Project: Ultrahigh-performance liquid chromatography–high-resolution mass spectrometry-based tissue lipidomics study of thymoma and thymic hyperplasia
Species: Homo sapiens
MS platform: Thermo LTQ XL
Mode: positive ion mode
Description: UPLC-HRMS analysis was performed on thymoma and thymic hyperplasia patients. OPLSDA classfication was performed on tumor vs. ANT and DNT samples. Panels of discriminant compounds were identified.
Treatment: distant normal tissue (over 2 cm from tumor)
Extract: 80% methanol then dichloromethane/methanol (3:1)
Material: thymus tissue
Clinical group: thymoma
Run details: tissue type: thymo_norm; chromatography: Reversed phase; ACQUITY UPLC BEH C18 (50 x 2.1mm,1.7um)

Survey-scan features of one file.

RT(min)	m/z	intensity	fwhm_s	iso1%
14.98	920.754	1.7e4	48	-
14.98	922.770	1.5e4	32	-
14.98	338.330	1.0e4	12	-
14.98	813.710	1.0e4	7	-
14.98	795.689	8.7e3	27	-
14.98	822.681	7.9e3	40	-
14.98	974.800	6.7e3	68	-
14.98	537.534	4.4e3	49	-
14.98	809.707	4.4e3	9	-
15.00	902.742	1.2e4	30	-
15.00	146.081	5.9e3	68	-
15.01	384.339	4.7e4	4	-
15.01	536.575	3.5e4	7	31
15.01	102.129	1.0e4	8	-
15.01	876.728	7.8e3	41	-
15.01	385.362	6.6e3	17	-
15.01	894.741	4.8e3	27	-
15.01	161.107	4.5e3	9	-
15.01	663.647	4.4e3	15	-
15.03	620.633	1.7e4	9	53
15.03	948.785	1.4e4	45	69
15.03	199.958	1.1e4	21	-
15.03	923.773	8.3e3	39	-
15.03	799.821	5.9e3	39	-
15.03	834.679	5.9e3	16	46
15.03	119.089	4.7e3	24	-
15.03	460.268	4.6e3	27	-
15.03	296.259	4.0e3	48	-
15.04	903.746	8.6e3	43	-
15.04	847.624	6.0e3	39	-
15.04	849.701	5.1e3	28	-
15.04	698.254	4.9e3	22	-
15.04	1136.809	4.7e3	6	-
15.04	635.500	4.6e3	36	-
15.04	821.705	4.5e3	31	-
15.06	919.742	7.7e3	35	-
15.06	239.147	4.8e3	26	-
15.06	910.741	4.2e3	21	-
15.08	198.087	1.6e4	19	-
15.08	921.757	9.5e3	48	-
15.08	874.652	8.0e3	11	66
15.08	624.628	7.9e3	17	-
15.08	806.685	6.7e3	37	-
15.08	625.632	6.2e3	23	-
15.08	174.055	4.1e3	8	-
15.09	906.775	3.4e4	49	-
15.09	818.718	3.3e4	9	18
15.09	598.576	1.5e4	52	-
15.09	596.596	8.6e3	64	37
15.09	820.701	7.5e3	21	-
15.09	953.743	4.6e3	19	-
15.11	794.685	1.8e4	26	-
15.11	429.417	1.1e4	15	-
15.11	385.361	7.9e3	35	-
15.11	768.670	7.1e3	22	-
15.11	628.550	6.6e3	73	-
15.11	406.339	4.7e3	11	-
15.12	1070.327	4.6e3	14	-
15.12	618.617	4.3e3	8	-
15.12	630.417	4.2e3	26	-
15.14	937.745	7.3e3	19	59
15.14	658.609	6.1e3	7	-
15.16	829.715	4.7e4	14	42
15.16	918.738	1.1e4	28	-
15.16	877.730	5.6e3	31	-
15.17	878.743	1.2e4	34	-
15.17	384.373	1.1e4	45	-
15.17	910.717	9.5e3	35	-
15.17	935.729	8.6e3	38	-
15.17	128.070	6.9e3	49	-
15.17	429.494	5.8e3	12	-
15.17	384.311	5.7e3	6	-
15.17	132.065	4.4e3	38	-
15.17	810.681	4.3e3	10	-
15.17	880.716	4.2e3	16	-
15.19	911.729	1.0e4	24	-
15.19	100.112	5.0e3	31	-
15.19	1030.897	4.7e3	15	-
15.19	861.736	4.4e3	24	-
15.21	932.791	3.9e4	45	-
15.21	930.774	2.8e4	35	-
15.21	643.605	1.2e4	39	-
15.21	384.322	9.7e3	16	-
15.21	199.959	9.3e3	13	-
15.21	786.637	8.1e3	7	-
15.22	647.557	1.6e4	40	-
15.22	909.714	1.5e4	42	-
15.22	808.701	6.3e3	21	65
15.24	817.702	9.3e3	13	-
15.24	608.633	7.6e3	7	-
15.24	199.962	7.4e3	6	-
15.24	824.696	5.7e3	26	-
15.24	769.674	4.7e3	29	-
15.25	171.067	4.6e3	60	-
15.25	161.108	4.4e3	11	-
15.25	471.415	4.4e3	15	-
15.27	905.762	3.1e4	36	-
15.27	907.778	1.9e4	46	38
15.27	931.778	1.6e4	41	-
15.27	198.080	1.4e4	4	-
